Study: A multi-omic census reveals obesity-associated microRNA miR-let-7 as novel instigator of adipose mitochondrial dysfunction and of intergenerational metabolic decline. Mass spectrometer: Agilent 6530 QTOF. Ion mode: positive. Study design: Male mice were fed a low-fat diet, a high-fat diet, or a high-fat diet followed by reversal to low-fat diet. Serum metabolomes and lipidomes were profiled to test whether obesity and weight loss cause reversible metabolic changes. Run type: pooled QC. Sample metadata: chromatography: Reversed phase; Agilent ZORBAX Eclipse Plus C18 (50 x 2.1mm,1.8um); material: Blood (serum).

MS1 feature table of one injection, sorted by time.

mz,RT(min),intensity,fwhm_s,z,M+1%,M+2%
443.314,8.31,9.9e2,4,-,-,-
293.173,8.31,9.6e2,3,-,-,-
399.181,8.32,2.1e3,2,1,29,-
394.351,8.32,9.1e2,2,-,-,-
106.951,8.32,8.5e2,4,-,-,-
475.129,8.32,6.8e2,3,-,-,-
421.221,8.33,1.7e3,2,-,-,-
339.158,8.33,1.7e3,2,-,-,-
438.381,8.33,7.5e2,4,-,-,-
149.128,8.34,1.6e3,4,-,-,-
575.124,8.34,1.4e3,3,-,-,-
443.209,8.34,1.3e3,2,-,-,-
336.309,8.34,1.1e3,2,-,-,-
711.099,8.34,9.2e2,2,-,-,-
460.294,8.34,8.0e2,2,-,-,-
439.151,8.34,2.8e3,2,1,33,-
182.191,8.34,2.5e3,2,-,-,-
507.138,8.34,2.5e3,2,-,-,-
643.114,8.34,1.6e3,2,-,-,-
273.168,8.34,1.6e3,3,-,-,-
145.984,8.34,1.3e3,4,-,-,-
487.229,8.34,1.1e3,3,-,-,-
178.122,8.34,9.6e2,4,-,-,-
422.321,8.34,8.9e2,1,-,-,-
217.108,8.34,7.3e2,3,-,-,-
122.094,8.35,2.0e3,5,-,-,-
434.198,8.35,1.5e3,3,1,34,-
103.131,8.35,9.9e2,4,-,-,-
465.256,8.35,6.8e2,2,-,-,-
274.275,8.35,2.8e3,2,-,-,-
229.271,8.35,2.3e3,2,-,-,-
298.348,8.35,1.9e3,2,-,-,-
200.238,8.35,1.3e3,2,-,-,-
922.785,8.35,8.1e2,6,-,-,-
276.165,8.35,7.4e2,2,-,-,-
304.301,8.36,2.7e3,2,-,-,-
331.209,8.36,2.0e3,4,1,25,-
458.279,8.36,1.7e3,6,-,-,-
290.270,8.36,1.3e3,2,-,-,-
272.259,8.36,1.2e3,3,-,-,-
402.358,8.36,1.2e3,2,-,-,-
121.171,8.36,1.0e3,7,-,-,-
514.881,8.36,8.0e2,3,-,-,-
106.086,8.36,7.1e2,4,-,-,-
582.864,8.37,8.3e2,4,-,-,-
446.893,8.38,9.8e2,2,-,-,-
118.086,8.38,1.4e3,4,-,-,-
430.389,8.39,1.1e3,2,-,-,-
195.127,8.39,7.0e2,3,-,-,-
312.360,8.40,1.2e3,2,-,-,-
766.523,8.40,7.3e2,8,-,-,-
446.886,8.40,7.5e2,12,-,-,-
195.123,8.41,7.2e2,3,-,-,-
448.356,8.41,6.9e2,2,-,-,-
447.346,8.42,2.2e3,54,-,-,-
899.441,8.42,1.4e3,25,1,56,-
392.285,8.42,7.0e2,2,-,-,-
293.175,8.43,3.9e3,68,1,23,-
388.395,8.43,1.9e3,2,-,-,-
276.166,8.43,1.4e3,4,-,-,-
100.156,8.43,1.2e3,5,-,-,-
71.086,8.44,3.4e3,55,-,-,-
894.489,8.44,1.1e3,16,1,66,-
448.349,8.44,1.0e3,3,-,-,-
915.419,8.44,8.0e2,10,-,-,-
217.104,8.44,1.0e3,3,-,-,-
999.692,8.44,7.9e2,13,-,-,-
371.161,8.44,7.5e2,2,-,-,-
85.102,8.45,3.1e3,52,-,-,-
455.295,8.45,1.6e3,3,-,-,-
426.313,8.45,1.0e3,9,-,-,-
471.262,8.45,7.7e2,2,-,-,-
861.617,8.45,7.0e2,5,-,-,-
114.067,8.45,1.5e3,18,-,-,-
450.326,8.46,6.9e2,5,-,-,-
623.455,8.46,6.9e2,5,-,-,-
983.715,8.46,9.6e2,19,-,-,-
645.464,8.46,7.9e2,5,2,61,-
360.345,8.46,7.2e2,5,-,-,-
396.457,8.47,7.2e2,2,-,-,-
340.383,8.48,2.2e3,1,-,-,-
391.285,8.48,1.5e3,13,-,-,-
703.473,8.49,1.0e3,7,-,-,-
501.167,8.49,8.0e2,4,-,-,-
435.328,8.49,1.1e3,9,-,-,-
810.557,8.49,8.0e2,15,-,-,-
704.476,8.49,7.6e2,2,-,-,-
941.707,8.49,7.5e2,7,-,-,-
417.300,8.50,2.1e3,13,1,28,-
121.141,8.50,1.8e3,3,-,-,-
147.074,8.50,7.3e2,2,-,-,-
362.924,8.51,1.8e3,3,-,-,-
458.284,8.51,1.6e3,5,-,-,-
352.338,8.51,1.0e3,3,-,-,-
722.511,8.51,8.0e2,5,-,-,-
407.203,8.51,7.0e2,6,-,-,-
406.204,8.52,1.5e3,8,-,-,-
678.470,8.52,7.8e2,5,-,-,-
906.828,8.52,7.4e2,13,-,-,-
422.324,8.52,1.6e3,6,-,-,-
100.156,8.52,1.2e3,6,-,-,-
448.346,8.52,9.3e2,4,-,-,-
410.472,8.52,7.9e2,4,-,-,-
999.689,8.52,7.4e2,5,-,-,-
992.740,8.52,7.0e2,5,-,-,-
455.298,8.53,1.8e3,14,-,-,-
124.086,8.53,8.6e2,7,-,-,-
501.171,8.54,7.8e2,2,-,-,-
145.113,8.54,1.0e3,12,-,-,-
468.415,8.54,7.2e2,5,-,-,-
103.131,8.55,1.0e3,24,-,-,-
997.693,8.55,9.4e2,17,-,-,-
664.455,8.55,8.5e2,4,-,-,-
261.130,8.55,8.2e2,3,-,-,-
147.081,8.55,7.6e2,3,-,-,-
458.284,8.55,1.5e3,10,-,-,-
722.501,8.55,1.2e3,18,1,34,-
459.282,8.55,7.6e2,6,-,-,-
257.306,8.55,7.2e2,3,-,-,-
579.423,8.56,8.3e2,11,-,-,-
471.268,8.56,7.8e2,2,-,-,-
249.208,8.56,1.4e3,3,-,-,-
271.186,8.57,2.0e3,3,-,-,-
601.441,8.57,9.2e2,11,-,-,-
900.438,8.57,7.9e2,2,-,-,-
229.270,8.57,7.9e2,10,-,-,-
340.361,8.57,1.7e3,5,-,-,-
59.061,8.57,1.0e3,19,-,-,-
304.299,8.57,8.9e2,9,-,-,-
294.182,8.57,7.6e2,2,-,-,-
426.316,8.57,7.4e2,4,-,-,-
861.633,8.57,6.8e2,2,-,-,-
422.325,8.58,1.7e3,6,-,-,-
100.183,8.58,7.5e2,16,-,-,-
360.340,8.59,7.7e2,26,-,-,-
456.309,8.60,7.4e2,7,-,-,-
894.477,8.61,8.2e2,4,-,-,-
424.489,8.61,6.9e2,3,-,-,-
114.069,8.61,1.0e3,2,-,-,-
501.163,8.61,9.6e2,15,-,-,-
242.925,8.61,9.6e2,11,-,-,-
274.273,8.61,7.6e2,18,-,-,-
145.108,8.62,1.1e3,4,-,-,-
261.134,8.62,7.6e2,3,-,-,-
294.939,8.62,1.2e3,9,-,-,-
57.071,8.62,1.2e3,26,-,-,-
392.283,8.62,7.4e2,4,-,-,-
900.439,8.62,7.0e2,4,-,-,-
178.124,8.63,9.5e2,10,-,-,-
678.471,8.63,8.4e2,5,-,-,-
294.178,8.63,7.6e2,5,-,-,-
557.408,8.63,7.4e2,3,-,-,-
147.078,8.63,8.4e2,5,-,-,-
678.481,8.64,7.6e2,8,-,-,-
128.151,8.64,7.5e2,28,-,-,-
480.237,8.65,1.3e3,3,-,-,-
135.005,8.65,8.8e2,6,-,-,-
456.296,8.65,6.8e2,2,-,-,-
448.349,8.65,1.1e3,6,-,-,-
343.294,8.65,8.0e2,5,-,-,-
557.415,8.66,9.9e2,8,2,37,-
861.623,8.66,8.8e2,9,-,-,-
242.930,8.66,8.4e2,3,-,-,-
341.362,8.66,7.3e2,2,-,-,-
458.283,8.67,1.6e3,2,-,-,-
435.333,8.67,1.1e3,8,-,-,-
352.337,8.67,9.1e2,6,-,-,-
64.082,8.67,8.9e2,7,-,-,-
121.140,8.67,1.8e3,15,-,-,-
145.076,8.67,1.7e3,3,-,-,-
406.206,8.67,1.6e3,10,-,-,-
114.071,8.67,8.6e2,4,-,-,-
766.531,8.68,1.1e3,17,-,-,-
273.167,8.68,8.0e2,7,-,-,-
810.560,8.68,7.1e2,8,-,-,-
422.323,8.68,1.4e3,2,-,-,-
294.938,8.68,1.3e3,5,-,-,-
722.509,8.68,9.9e2,4,-,-,-
473.269,8.68,8.7e2,5,-,-,-
261.129,8.68,8.4e2,1,-,-,-
485.192,8.69,1.3e3,12,-,-,-
766.537,8.69,7.6e2,5,-,-,-
184.988,8.70,8.0e2,3,-,-,-
422.329,8.70,2.4e3,6,-,-,-
257.302,8.70,1.2e3,15,-,-,-
121.171,8.71,1.0e3,10,-,-,-
438.503,8.71,1.1e3,4,-,-,-
182.192,8.71,1.1e3,3,-,-,-
195.124,8.71,8.8e2,6,-,-,-
294.182,8.71,8.3e2,4,-,-,-
362.929,8.72,1.7e3,7,-,-,-
229.271,8.72,9.1e2,12,-,-,-
685.436,8.72,8.5e2,22,-,-,-
838.831,8.72,7.5e2,5,-,-,-
145.079,8.73,1.8e3,4,-,-,-
702.866,8.73,1.1e3,15,-,-,-
468.419,8.73,2.5e3,5,1,44,-
383.205,8.73,1.4e3,4,-,-,-
458.279,8.73,1.3e3,3,-,-,-
114.066,8.73,1.1e3,2,-,-,-
